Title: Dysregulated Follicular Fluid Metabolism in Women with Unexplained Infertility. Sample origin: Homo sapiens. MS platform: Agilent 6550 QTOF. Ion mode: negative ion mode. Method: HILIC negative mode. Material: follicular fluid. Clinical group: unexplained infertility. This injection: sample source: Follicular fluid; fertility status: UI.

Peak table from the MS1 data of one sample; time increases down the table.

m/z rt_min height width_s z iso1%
629.480 0.98 9.1e3 10 - -
627.468 0.98 7.9e3 10 - -
631.485 0.98 2.9e3 21 - -
671.261 1.01 1.8e5 9 1 30
731.520 1.01 4.5e3 9 - -
643.236 1.09 2.0e6 13 1 34
410.216 1.09 2.4e5 15 - -
374.240 1.09 1.1e5 15 1 21
607.259 1.09 6.9e4 13 - -
420.244 1.09 2.4e4 13 - -
108.899 1.09 8.0e3 11 - -
110.896 1.09 5.2e3 11 - -
223.024 1.09 4.5e3 15 - -
934.442 1.16 1.8e3 77 - -
792.525 1.23 4.5e5 16 1 43
816.524 1.23 3.5e5 12 1 45
794.534 1.23 3.0e5 16 1 36
820.553 1.23 2.6e5 12 1 41
802.552 1.23 2.4e5 12 1 42
844.554 1.23 2.3e5 12 1 44
840.524 1.23 1.1e5 12 1 45
828.563 1.23 9.6e4 12 1 37
850.552 1.23 5.0e4 12 1 48
855.585 1.23 4.7e4 12 1 61
742.531 1.23 4.7e4 16 1 43
766.533 1.23 3.7e4 49 - -
852.563 1.23 3.4e4 12 1 40
768.532 1.23 2.3e4 16 1 39
770.556 1.23 2.1e4 12 - -
744.544 1.23 1.9e4 16 - -
878.578 1.23 1.6e4 12 - -
790.526 1.23 1.3e4 38 - -
778.546 1.23 1.3e4 16 1 45
800.529 1.23 1.3e4 12 1 46
872.572 1.23 9.7e3 12 1 44
776.532 1.23 9.6e3 16 1 45
357.274 1.23 7.7e3 12 - -
814.508 1.23 6.7e3 12 1 48
366.934 1.23 1.7e3 28 - -
281.244 1.28 5.2e4 16 - -
473.276 1.28 4.1e4 16 1 32
255.228 1.28 1.8e4 16 - -
852.488 1.28 1.1e4 21 - -
327.227 1.28 1.0e4 12 - -
253.213 1.28 8.6e3 12 - -
876.485 1.28 8.3e3 21 - -
878.503 1.28 7.9e3 21 1 44
734.525 1.28 7.3e3 17 - -
283.258 1.28 6.1e3 25 - -
611.517 1.28 5.2e3 12 - -
609.502 1.28 4.6e3 12 - -
647.490 1.28 3.9e3 25 - -
635.516 1.28 3.0e3 25 - -
866.455 1.28 2.8e3 17 1 49
890.454 1.28 1.9e3 79 - -
892.458 1.28 1.9e3 79 - -
894.475 1.28 1.6e3 41 - -
376.214 1.35 9.2e3 17 - -
330.976 1.35 2.7e3 25 - -
441.248 1.35 2.2e3 18 - -
309.169 1.42 1.4e4 34 1 15
353.196 1.42 8.1e3 26 - -
843.602 1.42 7.6e3 42 - -
337.200 1.42 5.3e3 25 - -
297.239 1.42 3.8e3 18 - -
774.535 1.42 3.7e3 42 1 55
488.302 1.42 3.4e3 41 - -
280.980 1.42 2.7e3 30 - -
772.520 1.42 2.7e3 54 - -
230.984 1.42 2.2e3 30 - -
862.641 1.42 2.1e3 30 1 60
265.144 1.50 8.4e4 26 1 12
845.621 1.50 4.6e4 42 1 51
293.174 1.50 2.5e4 30 1 19
819.605 1.50 2.1e4 41 - -
750.532 1.50 8.5e3 42 1 59
748.521 1.50 8.2e3 22 1 50
465.297 1.50 7.9e3 21 - -
833.620 1.50 6.8e3 41 1 54
762.501 1.50 6.7e3 37 - -
857.662 1.50 6.4e3 49 1 49
746.507 1.50 6.1e3 42 - -
791.560 1.50 5.7e3 37 - -
722.504 1.50 5.7e3 41 - -
855.648 1.50 4.2e3 46 1 64
903.576 1.50 3.1e3 46 - -
796.628 1.50 2.8e3 37 - -
829.633 1.50 2.6e3 45 - -
831.646 1.50 2.5e3 68 - -
769.611 1.50 2.3e3 42 - -
713.548 1.50 1.9e3 29 - -
877.561 1.50 1.6e3 53 - -
847.634 1.57 7.4e4 46 1 44
821.615 1.57 2.4e4 41 - -
765.556 1.57 1.9e4 41 - -
767.543 1.57 1.0e4 63 - -
763.539 1.57 9.5e3 42 1 61
748.557 1.57 5.8e3 18 1 39
741.535 1.57 5.4e3 46 - -
905.584 1.57 5.0e3 49 1 53
836.632 1.57 3.2e3 52 - -
724.516 1.57 2.6e3 45 - -
879.574 1.57 2.6e3 61 - -
775.583 1.57 2.1e3 21 - -
686.522 1.57 1.7e3 37 - -
339.195 1.65 4.8e4 33 1 19
797.486 1.65 7.3e3 32 1 44
137.030 1.65 2.6e3 55 - -
773.572 1.65 1.6e3 33 - -
735.514 1.71 1.7e4 41 1 46
487.299 1.71 1.4e4 41 - -
715.564 1.71 3.1e3 41 - -
572.492 1.71 2.3e3 180 - -
236.100 1.71 2.2e3 29 - -
397.156 1.71 2.2e3 24 - -
698.901 1.71 1.9e3 54 - -
220.143 1.71 1.9e3 29 - -
737.529 1.78 1.4e5 37 1 38
325.180 1.78 7.7e4 29 1 18
849.642 1.78 3.1e4 46 1 42
687.536 1.78 2.3e4 41 1 41
557.450 1.78 2.1e4 24 1 34
793.585 1.78 1.2e4 37 - -
822.618 1.78 1.0e4 37 1 74
748.545 1.78 6.0e3 30 - -
365.240 1.78 5.7e3 42 - -
797.642 1.78 5.5e3 46 1 46
347.253 1.78 4.9e3 15 - -
723.509 1.78 4.1e3 41 - -
555.435 1.78 4.1e3 24 1 41
907.592 1.78 3.5e3 45 1 63
383.138 1.78 3.1e3 29 - -
837.632 1.78 3.0e3 40 - -
853.476 1.78 2.6e3 32 - -
855.443 1.78 1.9e3 29 - -
753.539 1.78 1.7e3 41 - -
311.164 1.84 8.9e4 20 1 18
297.148 1.84 2.8e4 20 1 16
747.555 1.84 1.3e4 52 - -
559.464 1.84 9.8e3 20 1 33
575.460 1.84 8.2e3 20 1 38
835.632 1.84 7.0e3 45 - -
709.496 1.84 6.1e3 40 1 43
573.446 1.84 5.7e3 20 - -
697.480 1.84 5.0e3 20 - -
395.184 1.84 5.0e3 16 - -
685.519 1.84 4.0e3 45 - -
369.122 1.84 3.7e3 24 - -
549.444 1.84 3.7e3 20 - -
561.479 1.84 2.4e3 20 - -
771.626 1.84 2.4e3 41 - -
811.459 1.84 2.2e3 37 - -
714.499 1.84 2.0e3 36 - -
726.530 1.84 2.0e3 52 - -
859.668 1.84 2.0e3 61 - -
813.459 1.84 1.8e3 29 - -
152.032 1.84 1.6e3 95 - -
669.450 1.90 2.1e4 16 1 42
367.153 1.90 1.0e4 16 1 22
655.434 1.90 9.0e3 16 - -
421.149 1.90 7.1e3 20 - -
595.485 1.90 6.7e3 16 1 42
593.469 1.90 6.3e3 16 - -
641.419 1.90 6.0e3 16 - -
683.465 1.90 3.9e3 12 - -
577.475 1.90 3.8e3 27 - -
521.413 1.90 2.4e3 31 - -
501.386 1.90 2.3e3 16 - -
551.460 1.90 2.0e3 39 - -
659.505 1.90 1.9e3 36 - -
431.222 1.98 8.5e3 12 - -
600.379 1.98 4.2e3 31 - -
983.024 1.98 2.9e3 22 - -
951.024 1.98 2.7e3 39 - -
991.028 1.98 2.6e3 26 - -
959.025 1.98 2.6e3 26 - -
839.019 1.98 2.6e3 42 - -
967.032 1.98 2.6e3 77 - -
925.020 1.98 2.5e3 26 - -
979.026 1.98 2.5e3 26 - -
939.023 1.98 2.5e3 19 - -
999.031 1.98 2.4e3 35 - -
995.017 1.98 2.4e3 32 - -
929.022 1.98 2.4e3 35 - -
907.023 1.98 2.3e3 22 - -
923.027 1.98 2.3e3 31 - -
921.023 1.98 2.3e3 31 - -
819.014 1.98 2.2e3 74 - -
843.018 1.98 2.2e3 56 - -
905.018 1.98 2.2e3 31 - -
963.018 1.98 2.2e3 43 - -
845.018 1.98 2.1e3 77 1 61
825.021 1.98 2.1e3 66 - -
927.016 1.98 2.1e3 63 - -
841.018 1.98 2.1e3 112 - -
969.026 1.98 2.0e3 76 - -
981.019 1.98 2.0e3 32 - -
909.020 1.98 2.0e3 30 - -
827.021 1.98 2.0e3 79 - -
859.013 1.98 2.0e3 54 - -
829.017 1.98 1.9e3 98 - -
865.015 1.98 1.9e3 92 - -
833.011 1.98 1.9e3 66 - -
955.026 1.98 1.9e3 174 - -
837.019 1.98 1.9e3 83 - -
795.015 1.98 1.9e3 47 - -
759.010 1.98 1.8e3 88 - -
807.018 1.98 1.8e3 39 - -
755.010 1.98 1.8e3 34 - -
753.015 1.98 1.8e3 120 - -
873.014 1.98 1.8e3 34 - -
817.020 1.98 1.8e3 41 - -
803.017 1.98 1.8e3 94 - -
853.022 1.98 1.8e3 179 - -
773.018 1.98 1.8e3 46 - -
767.018 1.98 1.7e3 122 - -
775.013 1.98 1.7e3 196 - -
725.010 1.98 1.7e3 71 2 141
749.014 1.98 1.7e3 106 - -
529.300 1.98 1.7e3 54 - -
699.013 1.98 1.7e3 68 - -
685.016 1.98 1.7e3 112 - -
647.009 1.98 1.7e3 34 - -
761.016 1.98 1.6e3 101 - -
137.023 1.98 1.6e3 62 - -
791.016 1.98 1.6e3 92 - -
689.011 1.98 1.6e3 112 - -
757.013 1.98 1.6e3 183 - -
695.010 1.98 1.6e3 28 - -
769.017 1.98 1.6e3 130 - -
701.011 1.98 1.6e3 116 - -
967.019 2.04 1.6e3 40 - -
838.930 2.10 1.4e4 23 1 18
730.947 2.10 4.5e3 23 - -
417.205 2.10 2.1e3 35 - -
847.562 2.21 1.8e4 26 1 55
854.579 2.21 1.7e4 30 - -
791.528 2.21 2.9e3 28 - -
857.595 2.21 2.6e3 31 1 74
905.518 2.21 2.1e3 39 1 66
880.581 2.21 2.0e3 67 - -
802.549 2.30 3.6e4 28 1 42
826.550 2.30 2.6e4 26 - -
830.577 2.30 1.9e4 31 - -
832.586 2.30 4.3e3 28 - -
806.559 2.30 2.5e3 88 1 46
825.561 2.30 1.9e3 25 - -
792.524 2.37 1.8e5 32 1 42
265.143 2.37 2.1e4 149 - -
804.561 2.37 1.6e4 32 - -
187.003 2.37 2.4e3 21 - -
779.548 2.37 1.7e3 49 - -
578.293 2.56 4.5e3 68 1 37
558.324 2.63 2.1e4 61 1 28
788.933 2.63 9.1e3 26 - -
568.353 2.63 3.7e3 61 1 34
347.253 2.63 2.8e3 31 - -
528.295 2.63 2.4e3 71 - -
680.950 2.63 2.1e3 47 - -
616.280 2.63 2.0e3 66 - -
474.279 2.63 1.6e3 40 - -
508.333 2.72 1.1e4 61 1 29
556.307 2.72 8.6e3 63 1 32
506.318 2.72 4.5e3 56 1 32
566.338 2.72 1.6e3 68 - -
540.322 2.80 1.2e4 64 - -
554.294 2.80 5.7e3 71 1 34
504.302 2.80 3.8e3 67 1 32
530.295 2.88 6.7e4 61 1 25
480.303 2.88 4.5e4 64 1 26
395.183 2.88 3.4e3 32 - -
267.141 2.88 1.6e3 125 - -
367.152 2.97 9.7e3 31 1 24
588.252 2.97 5.3e3 70 1 29
339.194 3.04 1.6e4 64 1 21
112.982 3.04 1.2e4 63 - -
152.984 3.04 1.8e3 104 - -
325.179 3.09 3.2e4 43 1 20
646.213 3.09 1.6e3 67 - -
369.165 3.18 2.5e3 41 - -
383.139 3.18 2.0e3 45 - -
126.902 3.23 4.9e4 26 - -
311.164 3.23 4.2e4 41 1 18
738.937 3.23 7.4e3 22 1 17
369.122 3.23 2.6e3 36 - -
630.952 3.23 1.8e3 22 - -
431.310 3.23 1.8e3 50 - -
297.148 3.35 1.7e4 35 1 17
329.227 3.35 2.7e3 68 - -
445.325 3.35 1.7e3 39 - -
584.444 3.40 1.6e3 96 - -
121.026 3.49 2.6e4 37 1 10
173.042 3.49 5.2e3 147 - -
598.460 3.49 1.9e3 95 - -
288.062 3.49 1.8e3 110 - -
170.829 3.54 1.7e3 119 - -
165.016 3.55 3.2e4 34 1 10
353.139 3.59 3.8e3 143 - -
265.089 3.60 2.3e3 187 - -
291.096 3.69 1.7e3 117 - -
600.522 3.71 2.2e3 175 - -
397.200 3.73 3.4e3 24 1 28
249.033 3.74 1.4e4 22 1 10
169.830 3.78 1.6e3 96 - -
485.216 3.85 5.4e3 123 - -
529.243 3.85 4.2e3 139 - -
359.097 3.85 1.8e3 129 - -
110.973 3.94 1.0e4 26 - -
688.940 3.94 8.1e3 18 1 16
896.574 3.94 2.1e3 48 1 56
149.991 3.94 1.9e3 195 - -
573.267 3.99 1.9e3 149 - -
580.958 3.99 1.8e3 25 - -
248.969 4.05 3.8e5 167 1 2
137.031 4.15 1.9e3 18 - -
841.583 4.15 1.9e3 19 - -
843.599 4.20 3.4e3 29 1 61
397.220 4.20 1.9e3 28 - -
847.635 4.25 5.3e4 17 1 44
845.621 4.25 2.6e4 21 1 48
473.276 4.25 5.3e3 29 1 32
833.620 4.25 4.7e3 21 1 57
905.588 4.25 4.3e3 28 1 48
903.574 4.25 2.1e3 21 - -
853.637 4.25 1.9e3 16 - -
821.617 4.30 1.7e4 23 1 42
857.665 4.30 1.6e4 23 1 53
819.604 4.30 1.3e4 17 1 42
855.648 4.30 8.4e3 16 1 49
835.632 4.30 6.9e3 23 1 44
797.643 4.30 5.0e3 27 1 53
829.631 4.30 4.9e3 23 1 50
843.643 4.30 2.1e3 20 - -
771.626 4.30 2.1e3 24 - -
769.608 4.30 1.6e3 12 - -
765.555 4.35 1.1e4 20 - -
638.945 4.35 1.0e4 20 - -
831.647 4.35 6.9e3 30 1 47
793.583 4.35 6.2e3 20 - -
763.539 4.35 5.5e3 20 - -
803.615 4.35 3.1e3 20 - -
773.566 4.35 3.0e3 17 1 58
797.487 4.35 2.9e3 29 - -
774.533 4.35 2.6e3 27 - -
271.224 4.35 2.2e3 14 - -
715.564 4.35 2.2e3 20 - -
737.528 4.43 8.4e4 22 1 38
747.557 4.43 6.1e4 19 1 41
687.535 4.43 2.0e4 22 1 40
735.512 4.43 1.1e4 22 1 47
745.540 4.43 9.0e3 19 - -
750.535 4.43 6.1e3 22 1 47
775.584 4.43 6.0e3 17 - -
722.504 4.43 5.9e3 14 1 67
762.501 4.43 5.1e3 19 - -
790.531 4.43 3.8e3 25 - -
709.497 4.43 3.7e3 22 - -
719.524 4.43 3.6e3 26 - -
685.519 4.43 3.2e3 20 - -
742.530 4.53 5.3e3 21 - -
802.548 4.53 2.8e3 64 1 56
830.576 4.53 2.2e3 42 - -
826.547 4.53 2.1e3 83 1 60
568.355 4.61 5.6e4 21 1 26
558.324 4.61 3.6e4 21 1 26
508.334 4.61 3.3e4 21 1 25
566.338 4.61 1.9e4 21 1 28
588.322 4.61 1.3e4 21 - -
556.307 4.61 1.2e4 21 1 33
506.318 4.61 1.1e4 21 - -
578.294 4.61 8.4e3 21 - -
588.948 4.61 7.7e3 21 - -
580.296 4.61 3.3e3 21 - -
480.967 4.61 2.4e3 28 - -
540.324 4.70 2.7e5 18 1 24
480.303 4.70 1.8e5 18 1 22
530.295 4.70 1.5e5 18 1 24
564.323 4.70 1.8e4 18 1 30
504.302 4.70 1.1e4 18 - -
554.294 4.70 1.1e4 24 - -
255.228 4.70 6.6e3 18 - -
538.308 4.70 3.7e3 18 - -
478.287 4.70 3.0e3 20 - -
838.931 4.70 3.0e3 29 - -
588.255 4.70 2.0e3 24 - -
881.023 4.70 1.6e3 72 - -
981.039 4.78 2.1e3 154 1 71
137.023 4.78 1.9e3 33 - -
809.020 4.78 1.7e3 86 - -
738.938 4.83 4.4e3 18 - -
929.034 4.83 2.1e3 113 - -
949.036 4.83 2.0e3 142 - -
913.035 4.83 2.0e3 145 1 70
823.028 4.83 1.9e3 150 1 58
538.952 4.86 6.4e3 17 - -
430.969 4.86 2.4e3 16 - -
923.034 4.86 2.2e3 96 - -
893.034 4.86 2.1e3 99 - -
973.031 4.86 2.1e3 73 - -
991.034 4.86 2.1e3 80 - -
